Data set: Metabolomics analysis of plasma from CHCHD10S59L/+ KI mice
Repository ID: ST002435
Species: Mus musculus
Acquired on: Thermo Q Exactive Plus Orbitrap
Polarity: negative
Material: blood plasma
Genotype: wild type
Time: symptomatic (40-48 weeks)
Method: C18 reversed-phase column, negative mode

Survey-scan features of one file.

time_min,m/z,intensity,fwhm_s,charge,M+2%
11.67,307.192,6.1e5,4,1,-
11.67,379.211,1.9e5,5,-,-
11.67,245.176,1.9e5,4,-,-
11.67,325.120,2.8e5,3,1,-
11.67,208.098,2.0e5,4,-,-
11.67,237.150,1.8e5,3,-,-
11.68,118.926,2.8e5,3,-,-
11.69,225.150,5.3e5,3,-,-
11.69,343.249,1.1e6,12,-,-
11.69,254.176,2.6e5,4,1,-
11.70,421.222,3.9e5,5,-,-
11.71,354.238,3.1e5,5,-,-
11.71,411.238,2.9e5,14,1,-
11.71,351.218,7.6e5,5,1,-
11.71,273.208,6.7e5,4,1,-
11.72,316.250,9.6e5,3,1,-
11.72,241.145,4.1e5,5,1,-
11.72,282.208,2.4e5,3,-,-
11.72,344.253,2.3e5,12,-,-
11.72,287.082,4.1e5,3,-,-
11.72,423.057,3.6e5,3,-,-
11.72,251.165,1.8e5,4,-,-
11.73,225.111,4.2e5,3,-,-
11.73,355.069,4.1e5,3,-,-
11.73,361.086,2.6e5,3,-,-
11.73,429.074,2.1e5,3,-,-
11.73,385.235,1.8e5,3,-,-
11.73,419.206,1.7e5,4,-,-
11.73,157.123,4.0e5,3,-,-
11.73,286.052,3.3e5,5,-,-
11.73,118.926,3.0e5,3,-,-
11.73,293.099,2.1e5,2,-,-
11.73,305.055,1.9e5,3,-,-
11.74,313.203,2.0e5,12,-,-
11.74,193.086,3.3e5,5,-,-
11.74,491.044,2.6e5,3,1,-
11.75,339.218,4.4e5,6,-,-
11.75,421.156,4.2e5,3,-,-
11.75,342.229,2.6e5,4,1,-
11.75,517.131,1.7e5,3,1,-
11.75,511.249,6.0e5,3,1,-
11.75,351.180,4.0e5,4,1,-
11.75,499.172,2.7e5,3,1,-
11.75,315.218,2.2e5,4,-,-
11.75,415.274,2.0e5,3,1,26
11.76,452.302,2.0e5,3,-,-
11.76,256.192,4.0e5,3,-,-
11.77,249.150,3.2e5,4,-,-
11.78,354.229,1.9e5,3,-,-
11.78,433.181,1.6e5,2,-,-
11.79,365.195,4.9e5,5,1,-
11.79,118.926,2.7e5,2,-,-
11.79,323.223,2.1e5,3,-,-
11.79,347.146,3.9e5,4,1,-
11.79,415.133,2.0e5,3,1,-
11.79,381.192,1.9e5,3,-,-
11.79,357.208,3.2e5,5,1,-
11.79,269.176,2.2e5,5,-,-
11.79,373.260,1.7e5,19,-,-
11.80,455.275,4.3e5,3,1,-
11.80,403.213,1.7e5,8,-,-
11.80,523.262,2.3e5,4,-,-
11.81,283.192,1.8e5,10,-,-
11.81,360.276,9.2e5,3,1,-
11.81,118.926,2.8e5,2,-,-
11.82,117.918,7.7e5,3,-,-
11.82,556.327,3.0e5,4,1,-
11.84,192.066,1.7e5,4,-,-
11.84,366.265,3.7e5,6,1,-
11.84,118.926,2.9e5,3,-,-
11.87,117.918,7.2e5,2,-,-
11.87,371.208,5.2e5,3,1,-
11.87,315.197,2.1e5,3,-,-
11.87,437.291,1.6e5,3,-,-
11.87,273.208,1.6e5,6,-,-
11.88,253.181,1.7e5,4,-,-
11.89,375.218,3.7e5,6,1,-
11.89,118.926,3.1e5,2,-,-
11.89,423.199,2.4e5,3,1,-
11.89,284.224,1.6e5,3,-,-
11.90,117.918,8.3e5,3,-,-
11.90,355.211,6.4e5,3,-,-
11.90,578.311,5.0e5,10,1,-
11.90,241.181,8.6e5,5,1,-
11.90,377.234,5.2e5,3,1,-
11.90,197.118,1.8e5,3,-,-
11.90,379.224,1.6e5,6,-,-
11.91,311.185,5.9e5,3,-,-
11.91,433.183,5.3e5,4,1,-
11.91,501.170,2.6e5,3,-,-
11.91,349.203,2.2e5,5,1,-
11.91,427.165,2.0e5,3,-,-
11.91,379.172,2.4e5,4,-,-
11.91,169.086,1.7e5,9,-,-
11.92,487.344,1.6e5,3,1,-
11.93,580.327,6.8e5,5,1,-
11.94,342.229,2.3e5,4,-,-
11.95,132.922,7.5e5,28,-,-
11.96,283.153,2.9e5,3,-,-
11.96,353.234,4.2e5,10,-,-
11.96,201.149,5.1e5,10,-,-
11.96,301.239,3.0e5,3,1,-
11.97,253.145,2.6e5,3,1,-
11.97,270.208,4.0e5,3,-,-
11.99,117.918,7.8e5,2,-,-
11.99,450.287,3.2e5,3,1,-
12.00,315.182,2.1e5,6,-,-
12.00,263.166,1.6e5,3,-,-
12.00,132.922,7.9e5,19,-,-
12.00,327.218,6.5e5,5,1,-
12.00,279.160,2.4e5,4,-,-
12.00,441.181,2.1e5,4,-,-
12.01,447.198,8.0e5,5,1,-
12.01,391.138,3.8e5,4,1,-
12.01,307.153,3.0e5,3,-,-
12.01,583.173,1.6e5,4,-,-
12.01,515.186,3.2e5,4,1,-
12.01,411.287,2.1e5,3,1,-
12.02,377.195,8.2e5,5,1,-
12.02,355.211,7.8e5,3,1,-
12.02,114.933,5.5e5,18,-,-
12.02,423.199,2.9e5,3,1,-
12.02,359.245,2.7e5,8,-,-
12.02,459.126,1.6e5,4,-,-
12.02,445.183,2.9e5,5,1,-
12.03,241.181,4.4e5,3,1,-
12.03,359.208,1.7e5,4,-,-
12.03,227.165,3.0e5,3,-,-
12.03,118.926,3.0e5,2,-,-
12.05,285.208,3.4e5,5,1,-
12.05,117.918,8.2e5,3,-,-
12.05,304.192,3.0e5,3,1,-
12.06,373.203,3.6e5,4,1,-
12.06,283.192,3.1e5,5,-,-
12.06,118.926,2.6e5,6,-,-
12.07,381.227,3.6e5,6,-,-
12.07,211.134,2.2e5,4,-,-
12.08,293.174,1.1e6,3,1,-
12.08,361.161,3.2e5,3,1,-
12.08,384.276,2.2e5,3,-,-
12.09,178.948,3.0e5,174,-,-
12.09,341.234,2.9e5,10,1,-
12.09,279.197,2.9e5,4,-,-
12.09,705.329,1.9e5,3,1,-
12.09,429.149,1.6e5,4,-,-
12.09,117.918,7.8e5,2,-,-
12.10,340.250,5.2e5,3,1,-
12.10,375.218,2.0e5,5,1,-
12.10,367.192,1.7e5,3,1,-
12.11,441.316,2.4e5,30,-,-
12.12,381.240,3.0e5,9,-,-
12.12,255.070,1.7e5,8,-,-
12.12,345.132,2.8e5,3,1,-
12.13,441.250,2.3e5,6,-,-
12.13,405.229,3.2e5,4,-,-
12.14,117.918,7.9e5,3,-,-
12.15,407.281,1.1e6,3,1,4
12.15,453.287,6.4e5,3,1,-
12.15,475.268,3.8e5,3,1,-
12.15,229.144,1.6e5,5,-,-
12.15,543.256,1.6e5,3,-,-
12.16,483.363,2.0e5,34,-,-
12.17,221.155,3.1e5,3,1,-
12.17,383.242,5.5e5,3,1,-
12.17,298.239,1.6e5,4,-,-
12.17,298.979,1.6e5,10,-,-
12.17,365.195,1.6e5,3,-,-
12.18,114.933,4.5e5,3,-,-
12.18,201.113,2.0e5,6,-,-
12.18,451.230,1.8e5,3,-,-
12.18,267.197,9.0e5,5,1,-
12.18,117.918,7.9e5,3,-,-
12.18,582.343,2.3e5,5,1,-
12.18,325.239,2.3e5,3,-,-
12.19,357.229,9.1e5,3,1,30
12.19,255.197,8.9e5,5,1,-
12.19,373.203,2.3e5,4,1,-
12.20,379.211,2.9e5,4,1,-
12.20,243.197,2.5e5,3,1,-
12.20,301.239,4.8e5,6,1,-
12.20,298.157,2.7e5,52,-,-
12.20,415.271,4.5e5,4,1,-
12.20,377.195,1.8e5,4,-,-
12.21,269.213,6.7e5,5,-,-
12.21,257.212,1.1e6,7,1,-
12.22,325.200,2.0e5,7,1,-
12.23,117.918,7.3e5,2,-,-
12.23,447.162,2.1e5,3,1,-
12.23,457.333,4.1e5,3,1,-
12.23,241.181,3.8e5,7,1,-
12.24,417.229,5.5e5,3,1,-
12.24,146.960,6.0e5,47,-,-
12.25,342.265,1.1e6,3,1,-
12.26,171.102,4.0e5,14,1,-
12.28,118.926,2.7e5,3,-,-
12.29,117.918,8.5e5,4,-,-
12.29,293.213,6.6e5,4,1,-
12.29,256.192,2.6e5,3,1,-
12.29,403.211,1.8e5,6,1,-
12.30,335.223,7.9e5,5,-,-
